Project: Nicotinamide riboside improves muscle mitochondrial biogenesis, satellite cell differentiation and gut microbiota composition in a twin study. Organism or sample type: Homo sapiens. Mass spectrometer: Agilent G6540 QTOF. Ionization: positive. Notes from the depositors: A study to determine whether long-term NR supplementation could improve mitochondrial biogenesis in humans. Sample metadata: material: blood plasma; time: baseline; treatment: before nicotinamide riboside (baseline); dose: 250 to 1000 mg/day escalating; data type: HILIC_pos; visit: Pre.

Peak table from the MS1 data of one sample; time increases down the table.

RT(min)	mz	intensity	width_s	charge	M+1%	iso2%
8.75	210.160	4.7e2	8	-	-	-
8.76	111.055	4.1e2	17	-	-	-
8.77	143.117	5.8e2	36	-	-	-
8.77	237.234	5.4e2	6	-	-	-
8.77	266.221	5.0e2	15	-	-	-
8.77	419.312	4.7e2	7	-	-	-
8.78	322.286	4.5e2	42	-	-	-
8.79	288.292	7.7e2	4	-	-	-
8.79	308.293	4.9e2	16	-	-	-
8.80	336.317	5.8e2	2	-	-	-
8.81	199.130	8.9e2	10	-	-	-
8.82	325.200	5.4e2	10	-	-	-
8.83	145.985	5.8e2	6	-	-	-
8.83	195.149	5.3e2	17	-	-	-
8.85	346.006	4.2e2	5	-	-	-
8.86	193.143	7.8e2	25	-	-	-
8.86	708.510	6.7e2	5	-	-	-
8.86	203.064	5.3e2	9	-	-	-
8.86	139.049	4.7e2	10	-	-	-
8.87	165.112	7.9e2	7	-	-	-
8.88	225.133	5.7e2	11	-	-	-
8.88	199.144	4.9e2	8	-	-	-
8.88	273.253	4.0e2	7	-	-	-
8.89	237.230	5.4e2	7	-	-	-
8.90	364.339	5.2e2	6	-	-	-
8.90	251.183	5.0e2	6	-	-	-
8.90	614.477	4.2e2	5	-	-	-
8.90	340.349	4.2e2	11	-	-	-
8.91	218.983	6.3e2	14	-	-	-
8.92	129.102	5.9e2	4	-	-	-
8.93	195.186	6.1e2	23	-	-	-
8.93	556.439	5.1e2	4	-	-	-
8.93	675.675	4.3e2	9	-	-	-
8.94	222.113	1.1e3	18	-	-	-
8.94	565.563	7.4e2	9	-	-	-
8.94	225.131	7.2e2	5	-	-	-
8.95	177.957	5.7e2	31	-	-	-
8.95	226.158	5.5e2	6	-	-	-
8.95	316.321	5.4e2	35	-	-	-
8.96	468.389	7.5e2	6	-	-	-
8.96	584.472	4.0e2	10	-	-	-
8.97	483.406	4.3e2	10	-	-	-
8.98	122.054	9.2e2	4	-	-	-
8.98	428.380	4.3e2	7	-	-	-
8.98	325.201	3.9e2	9	-	-	-
8.98	211.002	3.9e2	16	-	-	-
8.99	336.325	7.9e2	12	-	-	-
8.99	227.175	6.8e2	5	-	-	-
8.99	614.485	5.1e2	9	-	-	-
8.99	226.178	4.1e2	6	-	-	-
9.00	452.393	6.5e2	31	-	-	-
9.02	526.432	9.2e2	27	-	-	-
9.03	437.348	8.1e2	6	-	-	-
9.03	428.339	6.0e2	5	-	-	-
9.03	214.917	5.9e2	5	-	-	-
9.03	364.335	5.0e2	6	-	-	-
9.03	308.295	4.7e2	4	-	-	-
9.05	537.538	6.1e2	5	-	-	-
9.05	336.321	6.0e2	3	-	-	-
9.06	429.405	4.9e2	12	-	-	-
9.08	208.134	7.5e2	28	-	-	-
9.08	212.145	6.6e2	10	-	-	-
9.10	123.085	7.9e2	26	-	-	-
9.10	199.135	5.0e2	5	-	-	-
9.11	413.266	4.4e2	13	-	-	-
9.12	243.289	5.6e2	8	-	-	-
9.14	145.076	6.1e2	17	-	-	-
9.14	203.064	5.8e2	13	-	-	-
9.15	193.142	9.5e2	4	-	-	-
9.15	380.337	5.3e2	29	-	-	-
9.16	358.368	4.9e2	15	-	-	-
9.17	708.509	5.7e2	17	-	-	-
9.17	279.159	5.3e2	25	-	-	-
9.17	111.055	4.1e2	12	-	-	-
9.17	308.293	3.9e2	6	-	-	-
9.19	145.985	5.2e2	8	-	-	-
9.20	271.917	4.0e2	8	-	-	-
9.21	157.170	4.1e2	6	-	-	-
9.21	571.457	3.9e2	14	-	-	-
9.22	195.184	4.4e2	7	-	-	-
9.23	237.233	7.4e2	22	-	-	-
9.25	122.054	8.7e2	17	-	-	-
9.25	276.196	8.2e2	14	-	-	-
9.25	112.039	7.1e2	4	-	-	-
9.27	225.131	9.2e2	9	-	-	-
9.27	84.959	6.8e2	3	-	-	-
9.28	384.402	7.6e2	12	-	-	-
9.28	251.184	6.0e2	7	-	-	-
9.29	243.287	5.9e2	2	-	-	-
9.29	393.293	4.1e2	7	-	-	-
9.30	556.444	6.3e2	4	-	-	-
9.30	496.421	5.5e2	43	-	-	-
9.30	226.180	5.2e2	20	-	-	-
9.30	358.369	4.5e2	12	-	-	-
9.31	384.347	8.5e2	67	-	-	-
9.31	218.984	5.3e2	13	-	-	-
9.31	103.050	5.2e2	7	-	-	-
9.31	364.338	5.2e2	16	-	-	-
9.32	408.368	5.3e2	26	-	-	-
9.33	225.133	6.9e2	10	-	-	-
9.33	124.039	5.5e2	6	-	-	-
9.33	125.070	5.2e2	8	-	-	-
9.33	193.929	4.6e2	10	-	-	-
9.33	340.349	4.2e2	7	-	-	-
9.33	369.381	3.9e2	12	-	-	-
9.34	239.149	4.0e2	17	-	-	-
9.35	109.076	9.7e2	5	-	-	-
9.35	199.129	4.7e2	5	-	-	-
9.36	512.416	7.6e2	10	-	-	-
9.36	212.143	7.6e2	5	-	-	-
9.36	123.055	7.1e2	10	-	-	-
9.36	284.297	4.7e2	7	-	-	-
9.36	114.090	4.7e2	2	-	-	-
9.37	114.066	4.0e2	6	-	-	-
9.38	209.138	5.0e2	9	-	-	-
9.38	483.408	4.1e2	23	-	-	-
9.38	395.356	4.0e2	8	-	-	-
9.39	325.200	5.2e2	26	-	-	-
9.39	111.055	4.6e2	29	-	-	-
9.40	149.023	1.3e3	9	-	-	-
9.41	384.350	8.8e2	5	-	-	-
9.41	210.161	4.0e2	8	-	-	-
9.42	158.153	1.4e3	6	-	-	-
9.42	166.122	4.1e2	6	-	-	-
9.44	708.505	6.6e2	11	-	-	-
9.44	354.334	3.9e2	7	-	-	-
9.44	273.251	3.9e2	10	-	-	-
9.45	135.043	4.1e2	7	-	-	-
9.46	310.311	7.7e2	23	-	-	-
9.46	384.407	6.8e2	4	-	-	-
9.49	424.366	5.2e2	4	-	-	-
9.49	123.055	4.3e2	4	-	-	-
9.49	139.049	4.2e2	11	-	-	-
9.50	512.420	5.5e2	9	-	-	-
9.50	133.075	4.5e2	7	-	-	-
9.51	251.186	5.2e2	7	-	-	-
9.52	496.423	4.7e2	5	-	-	-
9.52	272.232	4.3e2	13	-	-	-
9.53	208.133	7.6e2	13	-	-	-
9.53	237.234	3.9e2	7	-	-	-
9.54	708.514	4.9e2	9	-	-	-
9.54	211.086	4.0e2	9	-	-	-
9.55	350.325	7.3e2	7	-	-	-
9.55	143.117	6.3e2	6	-	-	-
9.55	325.202	4.6e2	22	-	-	-
9.55	413.267	4.4e2	15	-	-	-
9.57	227.170	6.0e2	6	-	-	-
9.58	229.199	5.6e2	32	-	-	-
9.58	424.363	5.3e2	12	-	-	-
9.58	393.291	4.4e2	4	-	-	-
9.59	226.159	7.2e2	18	-	-	-
9.60	279.158	7.6e2	11	-	-	-
9.60	496.418	5.3e2	4	-	-	-
9.62	218.985	5.7e2	10	-	-	-
9.62	213.101	3.9e2	5	-	-	-
9.63	122.054	1.1e3	6	-	-	-
9.63	227.175	7.7e2	4	-	-	-
9.63	212.146	7.5e2	9	-	-	-
9.63	312.362	7.2e2	33	-	-	-
9.64	129.103	6.4e2	9	-	-	-
9.65	452.394	8.1e2	14	-	-	-
9.65	251.184	5.4e2	12	-	-	-
9.65	152.947	4.9e2	10	-	-	-
9.67	364.342	5.3e2	6	-	-	-
9.68	226.179	3.9e2	5	-	-	-
9.69	237.233	7.1e2	4	-	-	-
9.69	380.336	4.0e2	9	-	-	-
9.70	358.366	4.4e2	15	-	-	-
9.71	336.326	7.4e2	11	-	-	-
9.72	709.511	4.3e2	12	-	-	-
9.75	273.254	5.3e2	10	-	-	-
9.75	139.049	4.3e2	9	-	-	-
9.76	226.182	5.6e2	13	-	-	-
9.76	708.508	5.4e2	20	-	-	-
9.76	239.149	5.4e2	13	-	-	-
9.77	172.956	6.7e2	13	-	-	-
9.77	239.082	4.4e2	24	-	-	-
9.77	272.234	4.0e2	6	-	-	-
9.78	394.165	1.1e3	109	-	-	-
9.79	428.337	5.0e2	9	-	-	-
9.79	147.054	4.5e2	12	-	-	-
9.80	235.000	6.5e2	12	-	-	-
9.80	310.310	5.9e2	20	-	-	-
9.80	350.324	5.6e2	11	-	-	-
9.80	384.344	5.6e2	4	-	-	-
9.80	243.288	5.5e2	5	-	-	-
9.80	419.316	5.3e2	9	-	-	-
9.81	266.222	5.6e2	7	-	-	-
9.81	322.289	4.3e2	9	-	-	-
9.82	512.413	5.9e2	12	-	-	-
9.82	336.322	5.2e2	12	-	-	-
9.82	393.293	4.1e2	12	-	-	-
9.83	279.158	7.8e2	4	-	-	-
9.83	136.112	7.3e2	15	-	-	-
9.83	214.253	3.9e2	6	-	-	-
9.84	664.460	8.7e2	7	-	-	-
9.84	157.134	4.4e2	9	-	-	-
9.85	103.050	6.3e2	13	-	-	-
9.86	223.153	4.2e2	4	-	-	-
9.88	104.071	9.7e2	6	-	-	-
